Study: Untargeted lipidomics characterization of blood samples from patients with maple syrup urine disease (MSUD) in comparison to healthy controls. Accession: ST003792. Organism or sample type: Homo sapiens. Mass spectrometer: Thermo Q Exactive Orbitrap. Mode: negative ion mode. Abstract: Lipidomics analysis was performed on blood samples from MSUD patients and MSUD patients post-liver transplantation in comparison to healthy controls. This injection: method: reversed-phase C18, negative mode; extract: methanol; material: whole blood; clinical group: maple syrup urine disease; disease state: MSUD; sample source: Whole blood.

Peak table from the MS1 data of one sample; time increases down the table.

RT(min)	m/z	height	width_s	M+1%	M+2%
4.27	413.2212	1.6e4	4	-	-
4.28	483.1520	2.4e4	17	-	-
4.28	220.9957	2.3e4	8	-	-
4.28	838.5596	2.0e4	8	-	-
4.28	193.8534	1.8e4	7	-	-
4.28	426.1869	1.8e4	3	-	-
4.28	297.1707	1.8e4	24	-	-
4.28	275.1503	1.7e4	3	-	-
4.29	519.3904	3.0e4	43	-	-
4.29	229.0716	2.0e4	34	-	-
4.29	247.1186	1.9e4	5	-	-
4.30	515.3899	2.3e4	18	-	-
4.30	286.9690	1.5e4	3	-	-
4.31	299.1140	2.1e4	11	-	-
4.31	470.2613	1.9e4	5	-	-
4.31	485.3485	1.5e4	10	-	-
4.31	271.1553	1.7e4	5	-	-
4.32	1305.9547	2.1e4	5	-	-
4.32	313.1914	1.9e4	10	-	-
4.32	678.5533	1.8e4	5	-	-
4.33	389.1820	2.2e4	9	-	-
4.33	283.1190	2.1e4	26	-	-
4.33	214.1525	2.1e4	13	-	-
4.33	512.3616	2.0e4	5	-	-
4.33	468.2891	1.8e4	5	-	-
4.33	704.5676	1.8e4	6	-	-
4.33	851.6622	1.7e4	2	-	-
4.33	195.1496	1.7e4	6	-	-
4.34	403.0005	8.3e4	35	-	-
4.34	429.2860	1.9e4	7	-	-
4.34	613.3962	1.8e4	11	-	-
4.35	197.1176	2.3e4	8	-	-
4.35	834.5284	1.7e4	7	-	-
4.35	423.4211	1.7e4	3	-	-
4.36	437.2909	1.8e4	5	-	-
4.37	674.2196	2.9e4	45	-	-
4.37	412.1204	2.7e4	42	-	-
4.37	299.0066	1.9e4	2	-	-
4.37	327.2332	1.6e4	6	-	-
4.37	387.2029	1.5e4	4	-	-
4.38	633.0356	2.0e4	3	-	-
4.38	224.0276	1.9e4	9	-	-
4.38	728.5606	1.8e4	7	-	-
4.38	422.2065	1.8e4	3	-	-
4.38	595.3774	1.7e4	7	-	-
4.38	339.2172	1.7e4	10	-	-
4.38	339.2333	1.9e4	10	-	-
4.38	495.4422	1.6e4	8	-	-
4.39	534.3545	1.8e4	2	-	-
4.40	128.0339	1.8e4	5	-	-
4.41	270.2157	2.0e4	8	-	-
4.41	200.0922	1.9e4	23	-	-
4.41	571.3492	1.6e4	3	-	-
4.41	309.2803	1.5e4	3	-	-
4.42	749.5333	1.6e4	4	-	-
4.42	1405.9485	3.1e4	31	-	-
4.42	459.2259	2.2e4	20	-	-
4.42	483.1519	1.8e4	3	-	-
4.42	470.2614	1.7e4	5	-	-
4.42	343.1764	1.6e4	5	-	-
4.42	299.2230	1.6e4	4	-	-
4.43	731.0133	2.9e4	20	-	-
4.43	1305.9539	2.8e4	20	-	-
4.43	239.1586	2.2e4	22	-	-
4.43	413.2215	1.7e4	8	-	-
4.43	130.0577	1.7e4	6	-	-
4.43	202.9869	1.7e4	7	-	-
4.43	283.1554	1.6e4	3	-	-
4.43	300.1527	1.6e4	5	-	-
4.43	473.2828	1.5e4	8	-	-
4.44	373.1872	2.2e4	6	-	-
4.44	305.2486	2.1e4	13	-	-
4.44	669.4589	1.5e4	11	-	-
4.45	290.9691	1.9e4	15	-	-
4.45	315.2542	1.8e4	20	-	-
4.45	269.1394	1.7e4	4	-	-
4.45	303.1087	1.7e4	9	-	-
4.45	167.0704	1.9e4	27	-	-
4.45	557.3335	1.8e4	22	-	-
4.45	387.2029	1.8e4	3	-	-
4.45	324.1723	1.7e4	5	-	-
4.45	709.4295	1.7e4	6	-	-
4.46	571.3491	1.6e4	4	-	-
4.47	250.1448	1.6e4	9	-	-
4.47	299.0992	1.5e4	4	-	-
4.48	171.0655	3.0e4	46	-	-
4.48	239.2017	1.6e4	9	-	-
4.48	343.1401	1.7e4	15	-	-
4.48	429.2859	1.7e4	15	-	-
4.49	659.3431	2.4e4	25	-	-
4.49	423.4211	1.6e4	10	-	-
4.50	214.1526	1.8e4	22	-	-
4.51	385.1401	4.4e4	44	-	-
4.51	311.1540	2.7e4	10	-	-
4.51	667.5161	2.5e4	41	-	-
4.51	339.1830	2.1e4	10	-	-
4.51	428.8739	1.9e4	18	-	-
4.51	202.0289	1.8e4	4	-	-
4.51	298.2472	1.8e4	18	-	-
4.51	820.5586	1.4e4	4	-	-
